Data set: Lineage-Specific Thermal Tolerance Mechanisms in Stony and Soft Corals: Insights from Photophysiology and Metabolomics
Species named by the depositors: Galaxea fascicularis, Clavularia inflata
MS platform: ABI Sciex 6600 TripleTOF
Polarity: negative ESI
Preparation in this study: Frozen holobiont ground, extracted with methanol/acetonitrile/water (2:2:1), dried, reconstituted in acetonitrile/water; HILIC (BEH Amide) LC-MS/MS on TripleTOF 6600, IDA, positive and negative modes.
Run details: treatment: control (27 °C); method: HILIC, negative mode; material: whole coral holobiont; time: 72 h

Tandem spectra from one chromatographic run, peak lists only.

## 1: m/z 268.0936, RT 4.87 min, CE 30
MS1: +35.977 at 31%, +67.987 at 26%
-----
m=108.0533 i=1000
m=61.9871 i=820
-----

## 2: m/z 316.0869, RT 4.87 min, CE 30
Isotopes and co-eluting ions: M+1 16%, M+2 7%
-----
m=256.2425 i=68
m=61.9888 i=1000
-----

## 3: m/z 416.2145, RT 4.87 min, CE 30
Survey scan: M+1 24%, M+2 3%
-----
m=372.2068 i=384
m=372.1838 i=768
m=355.1585 i=1000
m=338.1321 i=976
m=294.1442 i=228
m=283.1726 i=223
m=258.1430 i=142
m=187.1154 i=182
m=171.0757 i=58
m=144.0775 i=106
m=130.0628 i=252
m=113.0385 i=141
m=59.0144 i=34
-----

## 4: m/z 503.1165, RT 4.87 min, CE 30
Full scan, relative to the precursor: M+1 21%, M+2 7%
-----
m=503.1201 i=1000
m=402.0667 i=28
-----

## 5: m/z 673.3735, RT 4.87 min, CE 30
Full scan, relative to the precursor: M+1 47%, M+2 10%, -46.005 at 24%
-----
m=673.3727 i=1000
m=629.3517 i=420
m=629.3130 i=168
m=510.7660 i=227
m=192.1454 i=46
-----

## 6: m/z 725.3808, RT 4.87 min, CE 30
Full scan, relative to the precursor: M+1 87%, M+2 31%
-----
m=725.3786 i=1000
m=681.3398 i=105
-----

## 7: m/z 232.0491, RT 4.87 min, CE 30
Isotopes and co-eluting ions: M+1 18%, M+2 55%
-----
m=59.0133 i=1000
-----

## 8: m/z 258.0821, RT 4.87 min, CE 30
-----
m=196.0486 i=743
m=116.0762 i=143
m=116.0676 i=1000
m=61.9872 i=417
-----

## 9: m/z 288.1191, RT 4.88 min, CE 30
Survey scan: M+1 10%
-----
m=184.1076 i=1000
m=172.1058 i=435
m=129.0693 i=167
m=124.0407 i=82
-----

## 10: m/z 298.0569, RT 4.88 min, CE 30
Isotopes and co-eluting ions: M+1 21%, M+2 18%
-----
m=154.0193 i=1000
m=154.0080 i=182
m=120.9986 i=161
m=61.9914 i=115
-----

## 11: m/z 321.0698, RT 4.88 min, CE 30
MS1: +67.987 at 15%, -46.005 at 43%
-----
m=195.0174 i=57
m=141.0033 i=1000
m=59.0141 i=252
-----

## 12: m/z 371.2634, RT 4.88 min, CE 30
-----
m=225.1581 i=656
m=145.0990 i=1000
-----

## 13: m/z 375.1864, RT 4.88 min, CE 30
-----
m=327.1707 i=228
m=313.1543 i=56
m=301.1518 i=219
m=244.1286 i=49
m=217.0011 i=1000
m=187.1144 i=86
m=173.0185 i=83
m=155.0829 i=118
m=130.0868 i=72
m=115.0895 i=68
m=59.0144 i=473
-----

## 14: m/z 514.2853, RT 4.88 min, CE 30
-----
m=281.1160 i=1000
-----

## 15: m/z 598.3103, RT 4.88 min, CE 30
-----
m=598.3138 i=1000
m=554.3256 i=361
m=494.2983 i=76
m=299.1958 i=177
-----

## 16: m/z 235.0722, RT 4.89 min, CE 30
-----
m=148.0485 i=1000
-----

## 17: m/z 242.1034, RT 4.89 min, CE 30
-----
m=61.9890 i=1000
-----

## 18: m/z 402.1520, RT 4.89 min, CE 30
-----
m=61.9958 i=1000
m=61.9886 i=400
m=59.0123 i=585
-----

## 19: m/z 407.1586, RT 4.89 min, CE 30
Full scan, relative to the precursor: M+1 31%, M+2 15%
-----
m=363.1337 i=1000
m=333.1257 i=575
m=205.0665 i=301
-----

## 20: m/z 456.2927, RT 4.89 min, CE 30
-----
m=414.2773 i=1000
-----

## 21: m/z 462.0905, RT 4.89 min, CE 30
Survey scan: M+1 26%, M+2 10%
-----
m=241.0033 i=1000
-----

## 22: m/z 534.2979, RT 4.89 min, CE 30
-----
m=446.2295 i=1000
-----

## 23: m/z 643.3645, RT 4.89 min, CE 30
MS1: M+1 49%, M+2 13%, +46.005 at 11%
-----
m=643.3563 i=1000
m=599.3411 i=199
m=599.3156 i=341
-----

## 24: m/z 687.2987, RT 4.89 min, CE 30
-----
m=687.3070 i=1000
m=643.2899 i=153
-----

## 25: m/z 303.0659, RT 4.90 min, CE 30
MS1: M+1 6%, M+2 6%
-----
m=257.0777 i=754
m=227.0731 i=354
m=213.0913 i=344
m=195.0703 i=164
m=186.0726 i=161
m=183.0784 i=637
m=182.0460 i=476
m=165.0669 i=151
m=161.0077 i=597
m=160.0183 i=149
m=159.0133 i=148
m=158.9549 i=148
m=156.0684 i=147
m=151.0499 i=145
m=137.0758 i=413
m=126.0532 i=528
m=108.0474 i=734
m=100.0026 i=1000
m=74.0275 i=506
m=74.0211 i=202
m=42.0008 i=114
-----

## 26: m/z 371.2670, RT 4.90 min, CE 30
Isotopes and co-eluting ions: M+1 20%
-----
m=327.2743 i=1000
m=225.1609 i=498
m=214.2010 i=162
m=214.1877 i=243
m=147.0335 i=268
m=145.1009 i=200
m=57.0343 i=83
-----

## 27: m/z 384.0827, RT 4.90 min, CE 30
-----
m=294.9101 i=242
m=242.0676 i=659
m=242.0573 i=329
m=200.0516 i=998
m=139.0354 i=666
m=61.9871 i=1000
-----

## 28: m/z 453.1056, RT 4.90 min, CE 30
-----
m=342.0713 i=122
m=298.0851 i=286
m=200.0480 i=1000
m=141.0205 i=629
m=139.0330 i=117
m=113.0281 i=176
-----

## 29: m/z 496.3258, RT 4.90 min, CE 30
-----
m=496.3250 i=1000
m=479.3009 i=27
m=454.2967 i=155
m=270.1549 i=239
-----

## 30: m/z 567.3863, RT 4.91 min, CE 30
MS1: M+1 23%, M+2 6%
-----
m=567.3873 i=1000
m=493.2469 i=6
m=242.1528 i=84
m=228.1675 i=6
-----
